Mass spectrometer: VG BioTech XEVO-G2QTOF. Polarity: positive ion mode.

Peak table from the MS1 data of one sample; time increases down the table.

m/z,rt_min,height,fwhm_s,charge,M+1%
527.430,10.90,1.8e2,13,-,-
239.236,10.90,1.5e2,4,-,-
101.056,10.90,1.3e2,5,-,-
151.095,10.90,1.2e2,4,-,-
354.407,10.91,3.1e2,10,-,-
109.101,10.91,2.9e2,5,-,-
570.601,10.91,2.7e2,4,-,-
265.254,10.91,2.7e2,9,-,-
510.432,10.91,2.6e2,7,-,-
556.444,10.91,2.0e2,6,-,-
465.395,10.91,1.5e2,4,-,-
327.252,10.91,1.3e2,4,-,-
153.125,10.92,3.2e2,2,-,-
415.280,10.92,3.2e2,11,-,-
767.493,10.92,2.3e2,4,-,-
178.945,10.92,1.9e2,13,-,-
459.321,10.92,1.8e2,7,-,-
512.413,10.92,1.4e2,4,-,-
465.375,10.93,3.9e2,8,-,-
282.250,10.93,2.7e2,8,-,-
373.263,10.93,2.6e2,7,-,-
439.383,10.93,2.4e2,4,-,-
235.205,10.93,2.3e2,6,-,-
510.443,10.93,2.2e2,6,-,-
509.404,10.93,2.0e2,4,-,-
311.291,10.93,1.8e2,4,-,-
641.494,10.93,1.7e2,7,-,-
460.316,10.93,1.5e2,5,-,-
284.908,10.93,1.2e2,4,-,-
378.359,10.93,1.2e2,9,-,-
466.411,10.94,4.0e2,4,-,-
187.128,10.94,2.9e2,7,-,-
571.454,10.94,2.8e2,6,-,-
282.276,10.94,2.6e2,4,-,-
591.388,10.94,2.5e2,8,-,-
195.124,10.94,2.1e2,14,-,-
703.533,10.94,1.8e2,6,-,-
527.448,10.94,1.6e2,9,-,-
95.085,10.94,1.6e2,5,-,-
635.413,10.95,2.8e2,12,-,-
191.960,10.95,2.1e2,5,-,-
422.354,10.95,2.1e2,6,-,-
100.075,10.95,2.0e2,5,-,-
241.216,10.95,1.9e2,11,-,-
97.103,10.95,1.9e2,4,-,-
237.216,10.95,1.7e2,8,-,-
110.021,10.95,1.6e2,9,-,-
247.243,10.95,1.4e2,2,-,-
411.213,10.95,1.3e2,5,-,-
151.146,10.95,1.2e2,9,-,-
249.264,10.96,3.8e2,5,-,-
394.355,10.96,3.1e2,8,-,-
547.376,10.96,2.1e2,7,-,-
151.098,10.96,1.9e2,12,-,-
299.255,10.96,1.9e2,7,-,-
723.484,10.96,1.8e2,8,-,-
275.204,10.96,1.5e2,5,-,-
548.369,10.96,1.5e2,8,-,-
466.385,10.97,2.0e2,8,-,-
345.240,10.97,2.0e2,7,-,-
181.126,10.97,1.8e2,4,-,-
679.441,10.97,1.8e2,9,-,-
253.212,10.97,1.5e2,8,-,-
546.395,10.97,1.2e2,15,-,-
483.410,10.98,3.6e2,4,-,-
136.022,10.98,3.0e2,12,-,-
598.644,10.98,2.9e2,9,-,-
547.353,10.98,2.5e2,8,-,-
528.238,10.98,1.9e2,5,-,-
790.605,10.98,1.7e2,8,-,-
153.124,10.99,3.8e2,2,-,-
503.334,10.99,3.7e2,8,-,-
746.558,10.99,3.6e2,14,1,28
295.229,10.99,2.8e2,7,-,-
459.305,10.99,2.5e2,14,-,-
114.091,10.99,2.1e2,7,-,-
279.157,10.99,2.1e2,10,-,-
571.465,10.99,1.8e2,7,-,-
377.336,11.00,4.0e2,8,-,-
570.469,11.00,3.3e2,5,-,-
595.289,11.00,3.2e2,6,-,-
235.134,11.00,3.1e2,12,-,-
181.121,11.00,2.5e2,6,-,-
528.258,11.00,2.3e2,5,-,-
394.349,11.00,2.3e2,7,-,-
659.520,11.00,2.1e2,5,-,-
284.331,11.00,1.7e2,10,-,-
590.425,11.00,1.6e2,14,-,-
199.173,11.00,1.3e2,12,-,-
710.222,11.01,3.3e2,6,-,-
295.224,11.04,3.7e2,10,-,-
187.125,11.04,3.7e2,17,-,-
777.265,11.04,3.3e2,6,-,-
275.200,11.04,1.7e2,7,-,-
239.151,11.04,1.4e2,8,-,-
310.307,11.04,1.3e2,8,-,-
109.102,11.04,1.2e2,7,-,-
153.126,11.06,2.2e2,10,-,-
284.906,11.06,1.5e2,5,-,-
179.061,11.06,1.4e2,8,-,-
600.478,11.06,1.4e2,8,-,-
716.194,11.06,1.2e2,7,-,-
595.278,11.06,1.2e2,11,-,-
235.181,11.07,3.4e2,11,-,-
279.225,11.07,3.1e2,5,-,-
189.958,11.07,2.5e2,10,-,-
702.547,11.07,2.4e2,11,-,-
354.339,11.07,1.5e2,7,-,-
562.329,11.07,1.4e2,11,-,-
496.307,11.07,1.3e2,6,-,-
153.141,11.08,2.5e2,10,-,-
927.234,11.08,1.7e2,7,-,-
678.471,11.08,1.3e2,10,-,-
189.963,11.09,1.7e2,11,-,-
678.486,11.09,1.5e2,8,-,-
834.617,11.09,1.3e2,6,-,-
283.258,11.11,3.3e2,4,-,-
102.073,11.11,1.8e2,10,-,-
100.075,11.11,1.6e2,7,-,-
284.291,11.12,4.0e2,4,-,-
591.400,11.12,2.8e2,5,-,-
611.324,11.12,2.4e2,8,-,-
715.196,11.12,1.8e2,20,-,-
927.267,11.12,1.7e2,3,-,-
610.312,11.12,1.5e2,8,-,-
59.061,11.13,1.8e2,6,-,-
635.418,11.13,1.7e2,4,-,-
235.176,11.14,3.4e2,6,-,-
309.233,11.14,1.4e2,7,-,-
60.046,11.14,1.3e2,7,-,-
284.322,11.14,1.2e2,7,-,-
251.186,11.17,3.3e2,15,-,-
170.096,11.17,2.9e2,17,-,-
133.085,11.17,1.2e2,8,-,-
149.021,11.17,2.8e2,14,-,-
297.246,11.17,2.5e2,7,-,-
590.382,11.17,1.9e2,5,-,-
103.953,11.17,1.7e2,12,-,-
767.494,11.17,1.6e2,6,-,-
279.094,11.18,3.9e2,18,-,-
571.339,11.18,1.9e2,6,-,-
240.160,11.18,1.5e2,4,-,-
626.650,11.18,1.5e2,8,-,-
392.285,11.18,1.4e2,5,-,-
333.294,11.18,1.4e2,5,-,-
343.236,11.18,1.3e2,4,-,-
591.392,11.18,1.2e2,2,-,-
593.281,11.19,3.6e2,4,-,-
672.535,11.19,2.7e2,7,-,-
716.561,11.19,2.4e2,3,-,-
283.262,11.19,2.2e2,2,-,-
760.582,11.19,2.1e2,2,-,-
804.611,11.19,1.6e2,4,-,-
293.209,11.20,2.4e2,12,-,-
593.265,11.20,2.2e2,4,-,-
289.139,11.20,1.4e2,13,-,-
628.498,11.21,3.4e2,6,-,-
235.134,11.21,2.4e2,6,-,-
747.560,11.21,1.9e2,4,-,-
184.988,11.21,1.8e2,4,-,-
209.157,11.21,1.7e2,7,-,-
355.416,11.21,1.5e2,10,-,-
198.187,11.21,1.2e2,8,-,-
605.403,11.22,2.2e2,4,-,-
604.410,11.22,1.6e2,7,-,-
723.488,11.22,1.4e2,9,-,-
482.412,11.22,1.4e2,4,-,-
351.201,11.22,1.3e2,2,-,-
421.350,11.22,1.3e2,4,-,-
452.396,11.23,3.1e2,4,-,-
391.338,11.23,2.0e2,5,-,-
435.366,11.23,1.8e2,6,-,-
377.323,11.23,1.7e2,6,-,-
191.961,11.23,1.7e2,5,-,-
158.155,11.23,1.6e2,6,-,-
295.213,11.23,1.4e2,4,-,-
244.192,11.23,1.2e2,6,-,-
496.423,11.24,2.6e2,3,-,-
612.512,11.24,1.9e2,6,-,-
927.257,11.24,1.4e2,5,-,-
114.091,11.24,1.4e2,15,-,-
584.468,11.25,2.8e2,7,-,-
347.315,11.25,2.6e2,3,-,-
245.114,11.25,2.2e2,10,-,-
480.424,11.25,2.2e2,2,-,-
104.106,11.25,2.0e2,2,-,-
408.364,11.25,1.7e2,6,-,-
649.436,11.25,1.6e2,8,-,-
293.207,11.25,1.4e2,3,-,-
473.315,11.26,1.7e2,4,-,-
145.984,11.26,1.5e2,11,-,-
334.052,11.26,1.5e2,2,-,-
182.190,11.27,3.1e2,25,-,-
255.154,11.27,1.6e2,7,-,-
367.186,11.27,1.3e2,8,-,-
284.330,11.28,2.9e2,12,-,-
309.224,11.28,2.3e2,9,-,-
195.124,11.28,2.0e2,8,-,-
184.985,11.28,1.7e2,5,-,-
281.257,11.28,1.5e2,3,-,-
